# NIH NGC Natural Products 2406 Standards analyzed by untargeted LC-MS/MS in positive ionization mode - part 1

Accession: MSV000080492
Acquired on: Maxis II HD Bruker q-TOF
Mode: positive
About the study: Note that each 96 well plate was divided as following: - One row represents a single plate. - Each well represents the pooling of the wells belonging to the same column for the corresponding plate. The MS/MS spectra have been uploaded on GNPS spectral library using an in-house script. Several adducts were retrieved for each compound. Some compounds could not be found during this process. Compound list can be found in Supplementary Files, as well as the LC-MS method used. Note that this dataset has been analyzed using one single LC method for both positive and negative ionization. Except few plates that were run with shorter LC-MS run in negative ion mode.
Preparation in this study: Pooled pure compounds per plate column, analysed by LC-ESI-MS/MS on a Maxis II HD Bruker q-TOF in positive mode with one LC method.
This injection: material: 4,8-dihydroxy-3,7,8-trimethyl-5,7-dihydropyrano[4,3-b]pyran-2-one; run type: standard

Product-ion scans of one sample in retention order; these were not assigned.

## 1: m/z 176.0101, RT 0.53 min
strong (>30%): 104.016 95.009
medium (5-30%): 146.007 137.010 125.011 116.005 105.016 88.001 86.005 77.002
weak (<5%): 147.006 133.972 109.988 106.993 102.949 87.930 86.994 79.021

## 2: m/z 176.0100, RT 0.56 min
strong (>30%): 95.010
medium (5-30%): 146.006 137.003 134.979 125.010 116.004 115.988 107.001 104.017 96.000 94.968 86.999 86.005 77.984 72.988
weak (<5%): 118.995 116.996 116.912 99.007 88.994 77.000 69.987

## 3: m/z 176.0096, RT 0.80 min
strong (>30%): 116.007 95.010 86.005
medium (5-30%): 146.006 125.011 120.001 118.003 116.991 109.982 107.000 104.016 102.951 98.983 87.010 86.993 81.993 77.989 77.000
weak (<5%): 118.949 95.998

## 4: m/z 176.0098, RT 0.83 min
strong (>30%): 116.005 95.010
medium (5-30%): 137.000 125.012 120.964 118.949 109.984 107.004 104.014 96.000 95.128 87.928 86.994 86.003 77.991 77.000
weak (<5%): 117.004 91.127

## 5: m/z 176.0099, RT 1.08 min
strong (>30%): 116.006 104.012 95.009 86.006 77.000
medium (5-30%): 137.003 125.010 117.997 107.000 105.014 95.998 87.001 78.987

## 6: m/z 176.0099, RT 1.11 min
strong (>30%): 116.003 95.008
medium (5-30%): 137.177 120.963 107.002 104.012 88.002 86.003 77.989
weak (<5%): 125.013 109.025 96.006

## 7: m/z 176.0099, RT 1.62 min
strong (>30%): 161.048 133.051 95.009
medium (5-30%): 162.050 134.055 116.006 105.035 104.050 104.015 86.998 86.004
weak (<5%): 161.157 160.180 146.009 132.044 122.062 120.969 107.000 105.057 102.952 96.002 82.973

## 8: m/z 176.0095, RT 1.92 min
strong (>30%): 104.012 95.009 86.005
medium (5-30%): 132.041 116.006 96.001 87.001 76.988
weak (<5%): 133.048 108.995 95.120

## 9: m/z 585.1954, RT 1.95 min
strong (>30%): 368.114 359.109 227.093 183.066 167.070
medium (5-30%): 509.130 369.116 301.058 283.051 275.045 265.038 259.041 257.073 257.032 255.068 246.064 239.061 239.025 237.064 209.081 168.071 102.095

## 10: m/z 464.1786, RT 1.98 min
strong (>30%): 235.060 189.055
medium (5-30%): 267.084 217.048 190.058 181.048
weak (<5%): 236.065 209.078 207.065 199.040 191.056 179.071 171.045 163.038 161.059 141.904

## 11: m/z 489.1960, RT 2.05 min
strong (>30%): 227.093 155.070 121.065 95.049
medium (5-30%): 228.095 209.079 123.043
weak (<5%): 443.203 234.121 227.057 211.089 180.079 168.027 167.069 156.074 151.019 149.055 137.064 137.023 105.046 96.053 79.055

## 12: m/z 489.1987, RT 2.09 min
strong (>30%): 227.092 155.070 123.045 121.064 95.049
medium (5-30%): 228.095 167.071
weak (<5%): 339.055 267.083 209.086 194.066 171.082 156.081 155.045 153.091 153.032 141.056 137.021 124.046 105.034 96.053 72.081

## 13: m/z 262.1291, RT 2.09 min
strong (>30%): 155.072 95.049
medium (5-30%): 227.088 137.068 123.043 122.063 121.064 106.044
weak (<5%): 185.108 156.066 109.067 81.070

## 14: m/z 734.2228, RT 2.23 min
strong (>30%): 621.146 421.150
medium (5-30%): 622.152 605.186 583.197 441.082 423.076 422.151 403.137 403.069 385.053 373.058 367.117 361.057 355.044 343.048 341.099 317.105 262.083 237.026 107.049 97.026

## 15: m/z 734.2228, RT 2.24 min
strong (>30%): 621.148
medium (5-30%): 622.148 605.179 584.159 583.202 422.154 421.151 403.138 403.076 385.126 374.065 367.120 361.057 355.050 343.047 341.103 317.100 311.072 237.023 235.056 219.016 107.047

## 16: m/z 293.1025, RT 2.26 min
strong (>30%): 293.099 219.066 205.052
medium (5-30%): 278.047 275.102 260.067 244.092 231.807 217.046 207.069 206.060 204.040 167.034 165.073 163.148 163.031 153.016 152.010 143.082 103.064 98.976 97.030

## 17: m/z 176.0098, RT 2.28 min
strong (>30%): 95.009 86.004
medium (5-30%): 156.980 125.011 118.987 116.006 104.014 97.995 97.003 95.997 94.967 91.977 87.999 86.997 78.995 77.001
weak (<5%): 146.011 116.967 95.089 88.928 79.023

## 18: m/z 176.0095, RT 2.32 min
strong (>30%): 104.015 95.010 86.006
medium (5-30%): 145.998 142.983 125.009 116.003 109.016 108.980 102.022 86.994 79.020 77.991 76.998
weak (<5%): 161.050 147.007 140.968 134.979 129.005 116.998 107.002 96.000

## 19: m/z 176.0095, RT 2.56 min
strong (>30%): 95.009 86.004
medium (5-30%): 146.007 138.975 125.010 116.006 109.985 106.999 104.013 95.999 86.994 77.989 76.997
weak (<5%): 137.004 120.961 118.995 118.005 116.993 111.016 106.011 103.981 99.006

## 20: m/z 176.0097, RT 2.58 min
strong (>30%): 104.015 95.009 86.003
medium (5-30%): 146.007 125.011 116.006 107.000 96.010 86.993 79.013 77.002
weak (<5%): 161.048 108.994 108.011 102.948 100.018 95.113 90.036 89.863 88.001 86.077 77.982

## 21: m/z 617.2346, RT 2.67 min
strong (>30%): 320.111 174.053 169.048
medium (5-30%): 321.116 284.086 216.062 175.052 152.073 134.063
weak (<5%): 380.099 362.146 321.070 319.146 276.122 275.115 274.090 254.149 239.133 228.075 217.116 205.195 153.023

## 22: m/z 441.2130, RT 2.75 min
strong (>30%): 379.178 349.164 335.150 197.080 139.075
medium (5-30%): 361.164 336.152 333.167 275.132 261.109 253.109 249.111 203.107 193.087 183.103 165.085 155.072 141.056 140.077 137.060 137.030 127.036

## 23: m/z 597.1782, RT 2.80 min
strong (>30%): 597.178
medium (5-30%): 582.158 581.146 564.147 539.138 536.150
weak (<5%): 583.158 567.127 565.157 563.145 552.125 537.152 535.141 521.121 519.148 507.139 493.132 445.091 427.084 413.101 412.096 137.059

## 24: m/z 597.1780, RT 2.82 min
strong (>30%): 597.179
medium (5-30%): 583.156 582.154 581.151 564.147 537.143 536.149 427.082
weak (<5%): 567.134 565.160 563.140 540.135 539.141 535.145 519.144 507.151 505.135 493.144 413.105 412.094 399.085 137.058

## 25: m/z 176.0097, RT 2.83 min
strong (>30%): 104.016 95.010
medium (5-30%): 146.009 125.011 116.007 107.988 107.002 95.996 86.992 86.003
weak (<5%): 145.980 138.973 137.001 118.994 118.948 118.030 118.004 113.021 95.934 78.984 77.987 76.999

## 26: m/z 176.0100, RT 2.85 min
strong (>30%): 104.014 95.009 86.005
medium (5-30%): 125.011 116.996 116.008 108.998 96.006 86.993 77.989 77.001
weak (<5%): 147.002 146.008 137.003 118.002 111.060 111.036 109.024 107.100 107.000 97.991 95.103

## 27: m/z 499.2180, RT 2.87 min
strong (>30%): 197.080 169.086 141.057 137.060
medium (5-30%): 455.193 423.174 411.166 406.189 379.141 373.125 339.158 307.120 265.109 261.127 247.104 233.072 191.071 177.090 167.071 165.055 139.078 109.028

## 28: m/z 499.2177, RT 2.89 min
strong (>30%): 197.081 169.087 141.056 137.060
medium (5-30%): 455.188 451.196 437.179 411.166 323.154 321.131 308.121 307.114 305.150 291.122 285.118 253.105 191.082 165.060 127.040 109.063 109.027 81.036

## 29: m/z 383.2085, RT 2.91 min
strong (>30%): 277.143 139.075
medium (5-30%): 365.213 321.169 304.164 303.152 292.166 291.163 275.166 242.039 235.134 233.157 195.105 167.108 163.109 153.091 141.090 140.080 127.077 123.087 111.085 99.046

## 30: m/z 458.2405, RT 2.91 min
strong (>30%): 379.178 349.165 197.083 137.060
medium (5-30%): 423.204 380.179 361.165 350.166 335.145 329.140 317.139 261.121 253.104 195.098 193.088 169.088 165.055 152.084 151.078 141.056 139.076 109.031
